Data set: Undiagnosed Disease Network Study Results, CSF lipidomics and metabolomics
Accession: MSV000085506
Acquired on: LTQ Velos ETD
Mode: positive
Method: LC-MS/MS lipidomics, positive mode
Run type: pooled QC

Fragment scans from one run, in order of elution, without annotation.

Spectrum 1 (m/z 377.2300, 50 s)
359.1696 (100)
317.1452 (32)
360.2527 (23)
319.0599 (19)
331.1371 (16)
333.0896 (15)
342.1841 (13)
271.1730 (9)
123.0841 (7)
289.0976 (7)

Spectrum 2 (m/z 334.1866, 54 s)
317.0868 (100)
101.0733 (37)
171.0195 (29)
316.1445 (28)
113.0481 (23)
167.1232 (22)
169.1527 (22)
109.0605 (21)
99.0415 (21)
149.1133 (21)

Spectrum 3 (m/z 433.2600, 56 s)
415.1673 (100)
416.2826 (82)
373.0938 (43)
320.9469 (29)
322.8907 (28)
275.1414 (25)
389.0828 (23)
398.2228 (22)
375.1027 (22)
141.1561 (21)

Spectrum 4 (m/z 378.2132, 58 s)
99.0443 (100)
115.0756 (87)
360.1158 (85)
141.0907 (76)
97.0654 (61)
131.0701 (57)
360.1731 (50)
122.9327 (49)
363.3747 (44)
370.9860 (43)

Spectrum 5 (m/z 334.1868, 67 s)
317.1516 (100)
316.1819 (39)
171.1598 (34)
115.0614 (31)
113.0288 (27)
97.1123 (27)
334.1822 (25)
99.0404 (24)
157.0611 (24)
109.0593 (23)

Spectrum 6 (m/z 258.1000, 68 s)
241.1013 (100)
240.1928 (15)
223.1766 (9)
198.1288 (5)
212.1615 (4)
168.1841 (4)
222.2098 (3)

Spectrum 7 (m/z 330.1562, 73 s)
313.1579 (100)
312.1620 (31)
186.1454 (14)
253.1547 (13)
269.1687 (10)
207.0955 (9)
295.1729 (9)
270.1661 (8)
267.2622 (8)
256.1357 (7)

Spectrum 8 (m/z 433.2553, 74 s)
415.1985 (100)
416.2968 (79)
323.0167 (33)
321.0781 (25)
373.0491 (20)
389.1475 (20)
275.1332 (19)
289.0923 (15)
375.1058 (14)
345.0809 (14)

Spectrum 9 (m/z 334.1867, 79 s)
317.1221 (100)
171.1683 (50)
97.0527 (36)
101.1371 (35)
115.0525 (34)
316.1486 (30)
113.0543 (27)
99.1376 (26)
149.1266 (25)
169.0893 (24)

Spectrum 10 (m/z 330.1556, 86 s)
313.0801 (100)
312.1554 (15)
253.1894 (15)
207.1361 (11)
270.2550 (11)
186.1273 (11)
295.2200 (8)
256.2442 (8)
169.1201 (7)
187.0833 (5)

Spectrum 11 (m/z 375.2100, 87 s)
357.1888 (100)
358.3028 (88)
315.0197 (49)
316.8673 (38)
319.2193 (29)
340.1311 (19)
329.2496 (16)
207.0644 (12)
277.1580 (12)
255.0940 (11)

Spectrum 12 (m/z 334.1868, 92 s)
317.1107 (100)
97.0423 (40)
171.1646 (36)
101.0305 (30)
299.2195 (29)
169.1405 (26)
167.0688 (24)
115.1059 (24)
149.0454 (22)
316.2589 (22)

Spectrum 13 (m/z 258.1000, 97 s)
241.1084 (100)
240.1346 (29)
223.0510 (17)
212.2698 (5)

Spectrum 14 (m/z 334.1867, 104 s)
317.2234 (100)
316.1332 (38)
171.1073 (37)
113.0749 (33)
101.1312 (31)
115.0594 (30)
169.0691 (29)
149.0619 (21)
99.1209 (19)
109.1116 (19)

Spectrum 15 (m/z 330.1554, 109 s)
313.2104 (100)
312.3603 (34)
253.1632 (18)
207.2599 (16)
295.1781 (15)
186.1009 (13)
285.2695 (12)
256.3090 (10)
267.1219 (10)
272.1226 (8)

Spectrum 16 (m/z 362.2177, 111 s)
345.2230 (100)
327.1708 (17)
344.1852 (17)
99.0815 (16)
113.0862 (14)
303.1863 (12)
97.1117 (11)
302.3781 (10)
157.1375 (8)
299.1432 (8)

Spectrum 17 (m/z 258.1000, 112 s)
241.0808 (100)
258.0973 (58)
240.1628 (19)
223.0911 (9)
213.2133 (9)
198.1168 (6)
212.1959 (6)
226.2086 (5)
216.2325 (4)
199.9486 (3)

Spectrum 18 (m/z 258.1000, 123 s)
241.1435 (100)
258.1036 (72)
240.2419 (37)
223.1514 (10)
213.1077 (9)
212.2229 (5)
197.1937 (5)
123.1460 (4)
195.0909 (3)

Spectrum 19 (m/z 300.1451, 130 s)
283.1424 (100)
282.1004 (31)
237.0557 (12)
254.2121 (10)
264.1535 (9)
258.9595 (8)
256.1853 (4)
269.0388 (4)
255.2465 (4)
247.1668 (4)

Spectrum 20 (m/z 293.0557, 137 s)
215.0390 (100)
260.9805 (100)
275.0244 (65)
197.0334 (39)
242.9915 (13)

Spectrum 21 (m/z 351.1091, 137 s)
192.0962 (100)
210.1290 (52)
193.1022 (47)
163.1170 (46)
191.0903 (43)
171.1204 (38)
164.1234 (24)
211.1351 (22)
304.3147 (14)
305.3217 (9)

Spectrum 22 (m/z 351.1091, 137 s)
210.1187 (100)
332.2761 (85)
333.2605 (61)
211.1255 (59)
304.2822 (29)
331.2969 (24)
293.1230 (19)
171.1633 (15)
218.1876 (14)
303.2685 (10)

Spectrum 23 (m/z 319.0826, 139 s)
301.1557 (100)
300.1864 (85)
221.0599 (51)
272.1983 (45)
199.1451 (41)
273.1759 (40)
302.1432 (34)
299.2450 (31)
163.0827 (30)
133.0751 (22)

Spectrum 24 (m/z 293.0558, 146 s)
215.0123 (100)
260.9600 (90)
274.9912 (59)
196.9912 (40)
242.9271 (12)

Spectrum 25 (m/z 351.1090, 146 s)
210.1620 (100)
333.2646 (75)
291.1897 (66)
193.1994 (56)
211.0874 (49)
332.3951 (46)
254.2198 (34)
293.2284 (33)
263.1144 (27)
232.2321 (26)

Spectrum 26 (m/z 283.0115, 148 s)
177.1674 (100)
133.1368 (75)
195.1898 (25)
265.1771 (20)
207.0113 (13)
215.1959 (8)
209.2184 (6)
221.0894 (5)
140.1165 (5)
224.9959 (5)

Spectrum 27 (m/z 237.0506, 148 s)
108.0793 (100)
205.0223 (49)
219.1563 (25)
119.0326 (14)
91.0892 (7)
140.9802 (5)
104.1082 (4)

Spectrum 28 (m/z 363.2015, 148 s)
215.0773 (100)
193.0947 (38)
199.1028 (21)
331.1676 (12)
193.0094 (11)
104.9916 (8)
176.1544 (7)
206.0882 (7)

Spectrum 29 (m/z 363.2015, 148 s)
193.0817 (100)
215.0989 (20)
280.9854 (14)
345.1411 (10)
331.2018 (7)
318.7067 (4)
275.1453 (4)
354.1967 (4)
269.0908 (3)
243.7850 (3)

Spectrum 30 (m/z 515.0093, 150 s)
186.9958 (100)
268.9992 (47)
104.9924 (34)

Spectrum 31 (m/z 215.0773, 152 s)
119.0600 (100)
83.1012 (20)
97.0611 (15)
185.0862 (8)
71.0636 (8)
165.1295 (5)
171.1551 (4)

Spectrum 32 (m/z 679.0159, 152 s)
268.9992 (100)
186.9958 (49)
104.9923 (11)

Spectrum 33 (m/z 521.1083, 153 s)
350.9717 (100)
504.3306 (40)
461.0377 (34)
503.2883 (23)
439.1551 (6)
349.8168 (4)
268.9367 (3)

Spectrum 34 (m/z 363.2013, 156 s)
215.0776 (100)
193.0945 (40)
128.9539 (13)
112.8748 (13)
268.9752 (12)
181.2220 (12)
300.2294 (11)
272.8780 (10)
104.0699 (10)
104.0739 (10)

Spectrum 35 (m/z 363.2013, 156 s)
193.0529 (100)
215.1929 (25)
281.1492 (14)
303.1481 (9)
345.3558 (6)
307.1672 (4)
275.9044 (3)

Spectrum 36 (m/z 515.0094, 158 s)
186.9959 (100)
268.9993 (48)
104.9924 (34)

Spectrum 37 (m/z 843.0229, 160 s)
678.9873 (100)
761.0469 (38)
514.9467 (18)
596.9826 (5)
677.7725 (3)

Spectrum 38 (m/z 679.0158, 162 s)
268.9995 (100)
186.9960 (48)
104.9924 (12)

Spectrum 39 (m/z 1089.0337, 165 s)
924.9978 (100)
1007.0329 (60)
843.0055 (20)
1006.3890 (13)
761.0739 (11)
923.6688 (6)
1048.0131 (4)

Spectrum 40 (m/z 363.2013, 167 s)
193.0806 (100)
215.1305 (45)
281.0583 (17)
345.2802 (10)
303.2271 (9)
275.2623 (5)
331.2482 (5)
330.2639 (4)
199.1032 (4)
215.9379 (4)

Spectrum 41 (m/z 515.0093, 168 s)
186.9959 (100)
268.9993 (46)
104.9924 (33)

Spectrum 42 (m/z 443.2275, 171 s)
128.9538 (100)
443.2310 (35)
181.0838 (18)
123.0421 (15)
313.1617 (14)
255.1208 (13)
225.1221 (11)
361.0317 (10)
137.0578 (8)
237.1079 (8)

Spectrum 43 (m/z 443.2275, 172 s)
361.0264 (100)
311.1436 (35)
313.1802 (34)
292.9930 (29)
425.2099 (27)
369.2835 (25)
411.1489 (22)
273.1572 (22)
255.1782 (21)
383.3492 (20)

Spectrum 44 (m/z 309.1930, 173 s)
291.1692 (100)
175.1042 (97)
117.1079 (69)
277.1190 (55)
251.1065 (39)
233.2306 (34)
193.2481 (33)
122.1544 (30)
292.2318 (19)
249.2124 (17)

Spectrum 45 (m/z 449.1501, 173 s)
393.0877 (100)
337.0250 (55)
449.1485 (20)
260.9933 (9)

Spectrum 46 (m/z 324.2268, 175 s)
249.1947 (100)
324.2269 (76)
212.1192 (12)
306.1613 (5)

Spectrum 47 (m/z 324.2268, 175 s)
249.1835 (100)
306.1527 (13)
307.2175 (9)
212.1431 (4)

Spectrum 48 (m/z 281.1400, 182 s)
221.1229 (100)
220.1168 (45)
281.1371 (24)
206.1119 (19)
205.1058 (19)
249.1180 (12)
188.0907 (7)
189.0966 (7)
248.1113 (5)
135.0808 (5)

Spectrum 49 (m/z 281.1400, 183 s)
249.0646 (100)
248.1001 (49)
263.1490 (31)
221.0877 (21)
205.0841 (20)
206.0838 (18)
220.1133 (9)
185.1403 (7)
245.1831 (5)
235.1029 (4)

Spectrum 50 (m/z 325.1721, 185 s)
325.1673 (100)
262.1126 (16)
280.0985 (14)
307.2477 (3)
109.0389 (3)

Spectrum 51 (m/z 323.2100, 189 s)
305.1699 (100)
291.2000 (28)
263.1177 (27)
277.0933 (13)
235.1257 (12)
287.2802 (10)
253.0868 (10)
209.1519 (9)
165.1161 (8)
265.1202 (8)

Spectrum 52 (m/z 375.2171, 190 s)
343.1562 (100)
357.1699 (30)
339.1601 (11)
344.1677 (7)
321.2061 (4)
358.1150 (4)
317.1339 (3)

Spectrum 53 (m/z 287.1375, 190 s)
177.0680 (100)
128.9539 (86)
269.0483 (80)
217.1105 (73)
269.1544 (38)
241.0532 (36)
183.1748 (20)
269.1915 (19)
159.0813 (17)
227.1435 (16)

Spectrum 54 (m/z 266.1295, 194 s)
249.1788 (100)
248.1620 (31)
176.0898 (17)
231.2201 (10)
207.2185 (10)
170.1953 (9)
129.1137 (8)
168.1854 (8)
206.2577 (7)
234.1842 (6)

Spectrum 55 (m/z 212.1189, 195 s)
194.1658 (100)
195.1206 (81)
177.1228 (45)
141.0360 (17)
193.1142 (14)
149.1448 (13)
152.2010 (12)
153.0722 (8)
154.1776 (8)
168.1218 (8)

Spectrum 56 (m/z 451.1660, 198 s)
395.0803 (100)
387.1940 (46)
433.1823 (45)
331.1237 (5)

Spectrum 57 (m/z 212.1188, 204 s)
195.0961 (100)
194.1985 (63)
177.1794 (44)
159.1733 (13)
149.1071 (11)
176.2056 (10)
153.1975 (6)
193.1202 (6)
166.1743 (5)
184.2209 (5)

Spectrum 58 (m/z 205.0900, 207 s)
187.1605 (100)
149.1927 (67)
177.2039 (29)
147.1412 (27)
145.0853 (24)
135.1125 (16)
163.1634 (14)
133.1608 (12)
188.0656 (9)
121.1365 (6)

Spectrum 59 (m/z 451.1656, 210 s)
395.1142 (100)
387.1711 (49)
433.1911 (40)
331.1418 (4)

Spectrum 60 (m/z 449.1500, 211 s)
393.0871 (100)
337.0248 (36)
449.1435 (30)
260.9933 (14)
392.1112 (4)
269.1313 (3)

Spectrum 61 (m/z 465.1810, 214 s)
433.1405 (100)
409.0809 (65)
387.2020 (64)
465.1826 (5)
331.1906 (4)
447.1697 (4)
377.0296 (3)

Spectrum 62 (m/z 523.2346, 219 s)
465.1450 (100)
463.2690 (31)
505.2495 (30)
506.2571 (10)
514.1639 (10)
458.7552 (8)
487.3079 (7)
479.0286 (7)
475.2013 (6)
393.1929 (5)

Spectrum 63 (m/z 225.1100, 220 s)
81.0698 (100)
153.0505 (100)
207.1023 (75)
54.9305 (70)
99.0962 (24)
165.0596 (17)
179.1725 (17)
109.1380 (12)
189.2067 (11)
111.0636 (11)

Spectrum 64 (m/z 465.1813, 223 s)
433.1652 (100)
387.1761 (63)
409.1014 (33)
331.1310 (4)

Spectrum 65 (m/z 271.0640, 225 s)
253.1307 (100)
165.0952 (58)
209.2145 (31)
254.1453 (22)
177.1667 (20)
211.1575 (19)
133.1188 (19)
225.0908 (17)
183.0286 (14)
197.0629 (14)

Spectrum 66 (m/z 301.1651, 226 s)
283.1336 (100)
241.1427 (24)
259.1381 (23)
273.2721 (19)
255.2720 (18)
265.2761 (15)
240.2678 (11)
213.2343 (11)
245.2371 (9)
284.1681 (9)

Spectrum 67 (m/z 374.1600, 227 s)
374.1570 (100)
176.0824 (53)
177.0861 (10)
148.0511 (3)

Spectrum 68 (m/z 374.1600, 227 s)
357.1720 (100)
176.0732 (70)
356.2100 (41)
177.1951 (28)
339.1374 (17)
297.1212 (13)
355.3289 (13)
278.3051 (12)
338.3594 (10)
336.2605 (8)

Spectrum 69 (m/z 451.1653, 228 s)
395.0833 (100)
387.1816 (52)
433.1324 (51)
331.1243 (4)

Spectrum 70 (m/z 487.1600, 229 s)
487.1528 (100)
469.3289 (8)
439.9134 (8)
482.0578 (4)
431.2290 (3)
470.3414 (3)
481.3586 (3)
371.3516 (2)
427.0918 (2)
468.2738 (2)

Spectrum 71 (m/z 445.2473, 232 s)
428.3072 (100)
427.2422 (75)
429.1535 (30)
436.8748 (14)
387.2111 (12)
385.1241 (11)
401.4109 (11)
403.2249 (7)
271.2449 (7)
313.2820 (6)

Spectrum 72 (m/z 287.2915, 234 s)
147.0984 (100)
269.1524 (15)
128.0727 (13)
104.0669 (10)
202.0195 (6)
201.1204 (6)

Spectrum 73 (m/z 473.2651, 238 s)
467.4014 (100)
425.4119 (39)
455.2559 (16)
409.2180 (7)
413.1561 (6)
427.2757 (6)
456.3214 (5)
360.1986 (4)
415.1757 (4)
385.3009 (3)

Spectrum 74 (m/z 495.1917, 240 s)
439.1385 (100)
369.1978 (12)

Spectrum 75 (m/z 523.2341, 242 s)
465.1876 (100)
506.2277 (17)
463.1988 (10)
505.4219 (9)
504.7127 (5)
487.5182 (4)
449.2527 (3)
391.1613 (3)

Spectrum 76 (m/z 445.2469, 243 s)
428.2547 (100)
427.2469 (32)
445.2456 (18)
428.9885 (6)
385.0858 (5)
313.2534 (3)
387.0557 (3)

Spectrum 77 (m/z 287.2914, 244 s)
147.0826 (100)
104.0743 (12)
128.1708 (12)

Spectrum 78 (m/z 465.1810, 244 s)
433.1226 (100)
387.1632 (64)
409.0676 (41)
331.1159 (4)

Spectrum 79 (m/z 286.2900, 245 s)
147.0482 (100)
201.0169 (16)
128.0730 (13)
104.1236 (10)
146.0622 (9)

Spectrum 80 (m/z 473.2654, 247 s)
467.4595 (100)
425.3848 (31)
455.2538 (23)
409.2231 (12)
437.3900 (6)
456.2982 (6)
461.9152 (6)
327.2588 (5)
329.1769 (5)
415.1552 (5)

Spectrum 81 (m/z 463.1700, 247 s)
407.1031 (100)
463.1661 (31)
351.0402 (21)
275.0087 (14)

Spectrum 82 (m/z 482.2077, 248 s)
465.2306 (100)
464.3877 (10)
473.1496 (4)
425.0726 (3)

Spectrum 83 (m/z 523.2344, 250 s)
465.1450 (100)
505.3441 (14)
463.1028 (13)
293.1653 (4)
393.3533 (3)
470.5052 (3)
464.1561 (3)

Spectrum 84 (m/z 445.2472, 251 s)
427.1352 (100)
428.2240 (92)
429.1069 (47)
409.2647 (19)
333.0438 (16)
384.9493 (15)
313.1487 (15)
386.2919 (13)
369.4370 (11)
413.2531 (10)

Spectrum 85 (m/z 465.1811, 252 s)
433.1500 (100)
387.1836 (65)
409.1118 (50)
331.1093 (4)

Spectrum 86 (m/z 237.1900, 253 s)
86.1492 (100)
87.1425 (59)

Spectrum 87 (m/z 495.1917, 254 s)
439.0793 (100)
495.1844 (19)
369.1818 (13)
439.7656 (3)

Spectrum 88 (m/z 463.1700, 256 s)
407.1032 (100)
463.1661 (31)
351.0403 (18)
275.0089 (11)

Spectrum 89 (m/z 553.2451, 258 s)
495.1868 (100)
465.2458 (10)
493.1870 (9)
535.3326 (8)
543.9827 (7)
544.9030 (6)
506.0804 (5)
480.9238 (4)
466.2470 (4)
481.8144 (3)

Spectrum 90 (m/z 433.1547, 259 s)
377.0810 (100)
321.0407 (17)
347.0677 (4)
396.2899 (4)
414.3457 (3)
388.2258 (3)
377.7505 (3)

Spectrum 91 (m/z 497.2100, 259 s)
419.2043 (100)
465.1752 (57)
401.1965 (41)
479.1810 (28)
447.1246 (24)
441.1259 (15)
197.0540 (13)
440.1446 (9)

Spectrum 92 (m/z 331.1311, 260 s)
275.0827 (100)
174.9898 (67)
331.1356 (63)
231.0747 (43)
227.0751 (10)
83.0825 (10)
313.1740 (9)
181.0189 (6)
101.0770 (3)

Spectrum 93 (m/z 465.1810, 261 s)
433.1066 (100)
387.1917 (63)
409.0989 (33)
331.1253 (4)

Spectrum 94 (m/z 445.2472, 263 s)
427.2191 (100)
429.0541 (54)
387.3669 (43)
385.2444 (39)
428.2847 (38)
325.2779 (28)
181.1487 (22)
382.2032 (22)
313.3491 (22)
409.3398 (21)

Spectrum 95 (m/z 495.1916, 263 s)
439.0958 (100)
369.2128 (12)

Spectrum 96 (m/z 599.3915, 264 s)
298.1647 (100)
385.2215 (66)
216.0821 (65)
467.3237 (55)
499.2353 (38)
416.2023 (31)
184.1172 (30)
302.1579 (29)
158.9874 (4)
166.1217 (4)

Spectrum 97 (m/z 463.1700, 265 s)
407.1031 (100)
463.1661 (26)
351.0402 (18)
275.0088 (9)

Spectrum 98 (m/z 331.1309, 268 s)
275.0376 (100)
174.9803 (71)
231.0720 (45)
227.0491 (11)
83.0618 (11)
181.0230 (7)
313.1768 (6)
101.0446 (5)
303.2462 (4)

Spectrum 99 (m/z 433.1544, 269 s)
377.0519 (100)
321.0294 (26)
388.2039 (14)
347.0479 (5)
387.2463 (5)

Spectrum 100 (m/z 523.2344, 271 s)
465.2618 (100)
505.1770 (11)
517.0936 (8)
417.2957 (4)
423.0557 (4)

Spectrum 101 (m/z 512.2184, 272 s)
495.2108 (100)
467.1876 (15)
494.4390 (13)
341.1702 (4)
496.0010 (3)
466.3436 (3)
459.3298 (3)

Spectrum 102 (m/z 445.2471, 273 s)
427.2255 (100)
428.5254 (77)
387.4218 (44)
389.1934 (42)
261.2554 (31)
429.1929 (29)
196.9493 (28)
313.3336 (28)
413.4828 (27)
237.1875 (26)

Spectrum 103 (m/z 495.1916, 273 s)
439.1191 (100)
495.1857 (21)
369.1847 (14)

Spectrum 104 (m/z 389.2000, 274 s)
333.1367 (100)
332.1346 (30)
175.0159 (10)
389.1996 (10)
277.0737 (8)
176.0192 (6)
177.0202 (5)
232.0812 (5)
233.0849 (5)
276.0715 (5)

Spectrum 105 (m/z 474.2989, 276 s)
387.1078 (100)
457.2074 (66)
467.8184 (39)
439.2361 (21)
456.3017 (20)
397.1779 (14)
425.9153 (8)
414.2928 (8)
468.4384 (6)
371.2773 (6)

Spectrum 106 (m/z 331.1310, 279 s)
275.0240 (100)
174.9839 (77)
230.9973 (47)
83.0648 (13)
227.0696 (9)
181.0512 (8)
313.2181 (4)
101.0377 (4)

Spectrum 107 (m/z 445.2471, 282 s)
429.2126 (100)
385.2410 (77)
387.3423 (60)
253.0081 (47)
404.3266 (36)
333.3199 (31)
428.4246 (29)
401.1760 (28)
426.9402 (27)
243.0862 (25)

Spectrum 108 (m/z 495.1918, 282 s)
439.1352 (100)
433.9023 (20)
195.0453 (5)
440.0948 (5)
369.1860 (4)
477.2547 (4)
452.1850 (4)

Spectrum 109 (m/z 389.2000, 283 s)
333.1367 (100)
332.1350 (31)
389.1998 (31)
175.0157 (3)
277.0739 (3)

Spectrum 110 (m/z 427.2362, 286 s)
409.1925 (100)
315.2917 (84)
367.1605 (52)
410.2572 (48)
297.1218 (39)
269.1602 (38)
185.1537 (31)
334.0431 (23)
383.1296 (17)
353.2356 (17)

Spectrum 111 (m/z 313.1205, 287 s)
257.0487 (100)
83.0783 (60)
174.9802 (23)
295.1530 (16)
227.0463 (8)
231.0318 (4)
253.2053 (4)
239.0872 (3)
271.0615 (3)
225.1963 (3)

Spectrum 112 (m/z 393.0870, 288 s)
337.0321 (100)
375.2257 (4)

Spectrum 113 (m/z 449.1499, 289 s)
393.0875 (100)
337.0248 (56)
449.1501 (42)
260.9931 (33)
354.1918 (6)
147.1172 (4)

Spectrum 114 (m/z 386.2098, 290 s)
369.1493 (100)
368.2451 (18)
323.1884 (6)
351.1819 (6)
370.1392 (4)
354.2846 (3)
371.2696 (3)
330.2377 (3)

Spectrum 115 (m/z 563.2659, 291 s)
563.2598 (100)
507.2319 (65)
545.3427 (54)
503.1756 (34)
546.3595 (28)
555.0327 (21)
505.2864 (17)
470.7350 (14)
544.4626 (14)
519.3286 (11)

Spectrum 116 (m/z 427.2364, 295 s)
409.1744 (100)
334.0246 (88)
315.2380 (72)
410.3920 (48)
269.2056 (48)
367.1626 (43)
185.0950 (33)
334.9310 (21)
369.2084 (19)
297.1627 (18)

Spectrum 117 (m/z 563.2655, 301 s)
507.0449 (100)
545.2722 (14)
503.1780 (6)
505.2725 (6)
554.0402 (5)
519.4138 (4)
459.2310 (4)
544.3376 (4)
462.6803 (4)
531.3491 (3)

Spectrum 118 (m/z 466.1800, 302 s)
184.0739 (100)
104.1071 (50)
393.0877 (14)
448.2836 (13)
283.2275 (4)
